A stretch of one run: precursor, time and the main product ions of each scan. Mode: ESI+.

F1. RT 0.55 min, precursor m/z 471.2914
strong (>30%): 244.1285 147.0765
medium (5-30%): 129.1012 227.1022 130.0496 245.1301 84.0822 130.1017 226.1548 132.1011 215.1322 200.1733
weak (<5%): 260.1247 211.1395 343.1927 226.1178 246.8518 139.1313 149.0835 256.0928 371.2220 197.1281 136.0579 129.0541 259.1477 311.1398 180.0947 270.0674 209.1581 228.0979 250.1703 277.1451 101.0702 177.0264 142.0920 242.1208

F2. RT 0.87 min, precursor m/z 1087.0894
strong (>30%): 922.0093
medium (5-30%): 166.0872 923.0078 120.0808 167.0899 121.0880 924.0067
weak (<5%): 381.0804 114.8805 922.1508 204.0293 836.6210 431.1724

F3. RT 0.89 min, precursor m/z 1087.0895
strong (>30%): 922.0092 923.0086
medium (5-30%): 166.0853 120.0793 924.0043 167.0899 922.1103
weak (<5%): 922.6948 373.1550 482.2099 147.1191 704.6340 754.1820 921.9008

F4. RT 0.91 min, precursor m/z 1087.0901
strong (>30%): 922.0062
medium (5-30%): 923.0131 166.0852 924.0199
weak (<5%): 120.0776 542.2389 721.6266 365.0901 331.1171 831.6545 481.5030 294.1375 923.1523 167.0897 350.1082 247.1379

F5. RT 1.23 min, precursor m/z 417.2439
strong (>30%): 417.2477 203.1035 187.1066 304.1597
medium (5-30%): 110.0725 86.0975 215.1410 287.1351 241.1312 88.0806 201.1202 209.1468 243.1295 400.2155 301.1319 129.0663 373.2129 229.1503 156.8574 197.1375 187.1439 185.0936 348.1573 251.0580 272.0609 309.1709 415.2705 269.1231 274.1338 128.0745 175.1325 351.1221 112.0895 130.0835 245.1651 280.0238

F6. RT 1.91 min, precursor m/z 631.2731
strong (>30%): 263.1062
medium (5-30%): 199.1080 209.0947 240.1361 631.2701 319.0707 509.2375 377.7152 374.1309 292.1613 355.1110 181.1043 386.2161 105.0558 234.0995 414.2336 316.1232 229.0957 244.1604 392.1415 438.2449 551.3264 261.1324 351.1656 501.2336 127.0864 432.1115 615.3028 438.1700 205.0813 264.1017 175.8987 270.1066 370.1809 334.1288 352.1875

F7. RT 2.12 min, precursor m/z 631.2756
strong (>30%): 263.1050 631.2767
medium (5-30%): 264.1059 166.0515 567.2749 199.1066 392.1425 466.2224 130.0530 168.1944 302.1369 205.0938 241.1448 351.1636 183.8221 127.0419 198.8019 319.1033 167.0594 386.1895 258.1060 448.1684 191.0532 125.1244 197.1293 225.1476 602.1644 388.2785 456.0940 191.0916 272.1660 276.1752 129.1050 245.0968 130.1029 181.0972

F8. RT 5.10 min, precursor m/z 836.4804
strong (>30%): 604.2996 605.3040 233.1880 606.3014
medium (5-30%): 489.2212 360.1937 472.2961 203.1050 326.1716 257.0244 342.1779 493.2476 317.1106 296.2535 776.4943 348.2559 601.4718 366.2031 626.1754 506.2282 229.1172 499.2837 230.1263 490.2334 519.2778 222.1212 310.6690 314.1968 362.1590 369.4514 605.0068 132.1059 314.1193 360.0851 445.1937 473.2729

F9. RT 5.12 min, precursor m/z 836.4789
strong (>30%): 604.2938
medium (5-30%): 605.2938 245.1163 233.1942 441.2437 261.1179 606.2980 463.0915 143.1177 489.2301 806.7802 162.1573 636.3241 416.7018 189.1181 356.1349 396.1838 183.1488 655.3647 230.1074 192.1097 224.1136 226.1213 359.2178 344.1795 701.2562 158.0173 542.2395 169.1341 313.1827 217.1159 223.0702 571.2580 741.0507 507.1185 594.3600

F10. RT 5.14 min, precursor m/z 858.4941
strong (>30%): 473.2744
medium (5-30%): 474.2776 475.2785 572.3460 473.3417 308.1929 245.1091 518.2870 376.2245 455.2630 619.3352 675.5948 766.3069 854.6751 147.0782 573.3581 245.1339 347.1991 441.2969 516.8045 583.3323 624.5343 448.7742 496.3116 588.2982 826.4350 848.6127 342.1758 177.0583 197.1285 344.1818 376.2684 606.4496 734.4230 849.4626 653.0814

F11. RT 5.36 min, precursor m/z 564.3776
strong (>30%): 564.3798 198.1352 245.1308
medium (5-30%): 456.4291 543.3000 309.2443 476.7865 99.0421 155.1120 255.0997 305.0948 376.1798 247.0925 217.1305 256.1231 435.0053 110.0739 117.0126 187.1086 294.0164 417.1605 548.9677 171.0474 274.1010 234.1971 418.0379 479.0376 98.0573 300.1668 338.9514 351.0324 357.8213 449.3051 163.0877 330.1234 276.9321

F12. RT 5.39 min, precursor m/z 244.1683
strong (>30%): 184.0766 159.0691 185.0795
medium (5-30%): 244.1711 168.0846 186.0882 172.0750 160.0723 127.1134 74.0385 167.0772 117.0750 166.0842 97.8999 107.0623 198.0963 169.0978 183.0681 159.2065 173.0753 171.0656 242.1489 153.9974 144.0395 156.0791 158.0606 170.0582 180.9066 132.0807 138.0222 137.0942 173.1078 155.0699 154.0538 183.2322 159.1112

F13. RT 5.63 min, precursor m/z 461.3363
strong (>30%): 233.1885
medium (5-30%): 229.1492 234.1962 389.2347 107.0869 132.1057 244.1699 101.0683 335.0210 217.1696 276.1617 318.9715 105.0742 238.9331 159.8341 261.1068 403.1941 97.1009 406.1694 140.0638 142.9369 133.0630 211.1409 235.1081 190.1226 296.2839 136.1253 148.0489 247.9618 230.1564 313.2036 163.0749 342.1759 416.1458 295.0875 261.1711

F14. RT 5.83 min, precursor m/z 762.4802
strong (>30%): 229.1536 453.1862 530.2958 233.1899 376.2245 155.0806 333.1662
medium (5-30%): 454.1893 299.2543 302.1504 464.4748 258.0774 274.1507 531.2950 545.2639 179.1012 469.2555 595.7573 301.2669 335.2177 450.1994 635.8334 234.1943 358.9243 334.1598 467.1435 484.3261 573.9415 230.1614 451.1797 517.1873 390.9194 54.0748 127.0867 372.2156 425.2062

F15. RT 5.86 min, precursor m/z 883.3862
strong (>30%): 453.1877
medium (5-30%): 454.1906 453.2757 319.1245 534.1643 449.2294 795.8015 558.6377 637.3074 710.2925 120.0578 152.0842 384.9364 452.2474 535.7644 787.0046 441.2261 497.2556 599.0851 566.6775 789.9073 257.0594 432.2609 484.0709 567.1129 638.3165 419.2380 453.3426 494.8824 513.1846 315.3006 819.3926 120.0752 429.2367 612.1223 409.1478

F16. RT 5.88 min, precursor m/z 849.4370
strong (>30%): 453.1861 454.1885 419.2386
medium (5-30%): 599.3770 420.2464 441.8982 455.1920 783.9061 110.0739 602.7198 173.1231 329.1667 419.3189 120.0773 335.2211 449.2415 409.1516 307.7811 80.0539 203.0934 544.2639 261.1679 639.0048 761.0272 416.2552 426.7809 646.3569 759.2897 810.0011 421.2422 473.2749 537.0668 637.2988 245.1400 308.0183 401.1091

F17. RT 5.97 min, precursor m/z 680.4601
strong (>30%): 680.4634
medium (5-30%): 178.1233 431.6865 370.9804 414.9668 479.2988 401.0298 493.2253 316.0600 588.3125 473.1776 677.0632 410.4799 374.3545 398.1409 670.0158 309.2199 361.1948 470.2114 431.2488 553.1490 288.0781 559.6765 207.0963 456.9857 217.0807 263.0928 324.1907 427.2537 511.9198 535.1525 586.1928 611.5518 387.3231 400.9940 404.1530

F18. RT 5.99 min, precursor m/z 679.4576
strong (>30%): 679.4580
medium (5-30%): 437.1921 70.8895 367.1435 104.1270 286.9391 375.3479 496.2415 233.1822 292.1721 475.0567 120.0645 410.1542 587.0361 229.1564 316.0320 219.1361 386.0296 547.0278 180.1669 195.0305 267.1618 337.0477 368.2604 470.1775 529.9737 276.0994 337.1061 359.1466 405.0011 503.1738 385.1942 478.9512 510.1812 250.1804 419.0471

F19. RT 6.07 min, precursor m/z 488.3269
strong (>30%): 488.3243
medium (5-30%): 445.2737 230.1111 80.0841 275.1089 486.5592 107.0499 186.0306 268.9841 485.2752 225.0340 347.6586 248.1216 287.0027 123.0847 431.2611 247.0112 273.1736 253.0843 352.8411 389.2580 438.0913 314.1825 133.0741 269.7835 130.9977 136.0766 202.1229 230.9743 334.9010 481.4772 178.1259 227.1593 375.1779 465.2151 486.7390

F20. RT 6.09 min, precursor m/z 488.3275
strong (>30%): 488.3293 445.2773
medium (5-30%): 389.2499 348.8603 111.0835 172.0001 261.7560 191.0281 202.1058 289.0233 324.9782 282.9051 136.0765 213.1096 485.4982 347.9401 255.0010 320.0018 295.1386 247.0047 305.1775 335.1446 280.1999 416.1659 356.8551 231.7452 240.9715 282.2201 336.3721 358.1068 365.0621 307.1083 227.1052 237.1084 284.9182 305.2056

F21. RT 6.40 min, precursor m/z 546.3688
strong (>30%): 546.3633
medium (5-30%): 503.3192 210.0533 109.0232 236.0595 243.2296 305.1745 157.0965 446.2928 266.0480 446.2131 415.1285 228.9755 263.1539 333.7850 248.1528 335.9094 255.8049 203.1246 289.0437 360.9113 409.0471 481.1805 414.0074 193.9462 233.1334 244.9845 485.2138 222.1950 392.2208 477.1249 500.7367 299.2787 344.9136 134.8803 210.9763

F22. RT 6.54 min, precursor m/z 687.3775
strong (>30%): 409.1893 353.1627
medium (5-30%): 335.1554 410.1959 317.1383 413.1789 429.2204 318.1464 595.3177 336.1540 286.1683 509.3416 217.1395 323.1587 258.7707 413.2761 87.0427 183.0844 264.1484 215.0792 390.1728 407.3326 548.3333 462.0271 389.6782 411.2613 415.1129 424.1941 485.3019 356.2289 410.2466 541.2681 205.0930 296.3014 267.9193 355.1716

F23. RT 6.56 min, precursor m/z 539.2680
strong (>30%): 335.1530 353.1657 317.1437
medium (5-30%): 318.1380 279.0877 336.1588 195.1137 298.1143 323.1572 406.2259 297.1026 355.1603 537.2794 179.1064 251.0928 294.2552 227.9601 355.1041 140.1007 225.1415 301.1753 483.1911 298.1658 313.8656 478.2463 223.1089 354.1607 483.2515 329.2392 369.0808 384.1295 233.1852 365.1120 149.1250 338.1469 189.1181

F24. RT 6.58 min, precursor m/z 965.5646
strong (>30%): 409.1905
medium (5-30%): 410.1924 687.3800 595.3312
weak (<5%): 596.3267 688.3806 400.3295 597.3444 411.1997 319.1635 225.9057 531.2233

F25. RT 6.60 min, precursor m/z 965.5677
strong (>30%): 409.1897 410.1940
medium (5-30%): 595.3293 411.1955 687.3881
weak (<5%): 469.2621 490.7389 561.2300 335.1635 562.2006 410.0576 350.8466 353.1778 354.2956 411.2580 195.1138 279.2862 484.2604 512.1812 184.1107 211.1557 225.1178 322.7144 544.6406 410.0051 156.1091 202.9748 479.0777 488.2678 611.3116 302.1812 685.3395 249.8188 412.1893 679.3055 512.2847

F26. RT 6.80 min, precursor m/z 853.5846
strong (>30%): 853.5792
medium (5-30%): 233.1704 120.0822 176.1358 523.1711 266.0836 458.9252 645.3970 659.2222 423.1337 543.3043 240.1329 401.2604 364.0526 672.0544 323.1425 422.1366 564.2424 711.4737 118.0955 159.0760 712.3542 117.0921 389.1715 658.3956 191.1216 278.8407 466.1935 524.8184 610.8436 510.2790 735.7993 135.9676 175.1245 179.1008 293.1714

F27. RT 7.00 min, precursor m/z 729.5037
strong (>30%): 376.2435
medium (5-30%): 377.2481 379.2086 695.3416 377.1927 472.0796 376.3185 272.1506 423.1789 129.0663 235.1746 430.2007 503.8778 381.2631 266.1648 373.1168 429.2027 136.0743 699.2779 157.1139 378.1989 591.5182 478.3086 673.4263 231.1284 344.1727 399.1806 456.2336 176.0624 346.2477 432.2358 382.3079 435.1669 86.0956 113.1337 267.0802

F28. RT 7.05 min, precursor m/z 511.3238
strong (>30%): 267.1546
medium (5-30%): 268.1583 482.3008 269.1624 162.0637 268.0623 160.0857 242.0283 316.2599 267.1990 325.1255 325.2188 180.1187 245.1153 216.1348 265.1650 285.1688 114.1000 167.1184 308.9962 473.1646
weak (<5%): 110.9266 124.1235 208.1447 280.1157 315.1206 332.0225 131.0091 163.0166 215.2103 228.9907 305.0219 367.2726 135.0813 141.0231 295.1595

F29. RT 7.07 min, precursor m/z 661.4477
strong (>30%): 661.4498
medium (5-30%): 117.1116 275.1255 451.2498 589.1229 304.2135 525.1058 246.9988 351.2076 376.2493 548.2415 574.7270 605.2657 606.3323 305.1886 551.3412 649.1149 605.3195 417.3392 568.2260 273.9990 286.9759 488.1349 548.9166 618.5427 129.0686 363.1772 379.1933
weak (<5%): 302.1367 393.1074 420.2643 261.0685 424.2348 563.4641 382.2421 595.8828

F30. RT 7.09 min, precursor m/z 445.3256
strong (>30%): 254.1351 108.0876 236.1268 190.1184 388.2432 87.0443 197.0818 137.1083 213.1128 81.0710 268.9419 187.0679 107.0891 342.2461 166.1201 191.1071 200.9237 209.1412 117.0965 174.0190 121.0619 445.3195 189.0197 237.1356 235.1138 225.1177 229.1352 409.3089 111.1088 162.1271 189.1127 218.1218 259.2089 368.3517 211.1006 181.1153

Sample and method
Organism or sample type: Achromobacter xylosoxidans
Acquired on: maXis
Preparation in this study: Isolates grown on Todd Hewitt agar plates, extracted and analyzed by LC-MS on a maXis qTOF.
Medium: Todd Hewitt agar
Material: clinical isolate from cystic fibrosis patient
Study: CF Strains Todd Hewitt Agar
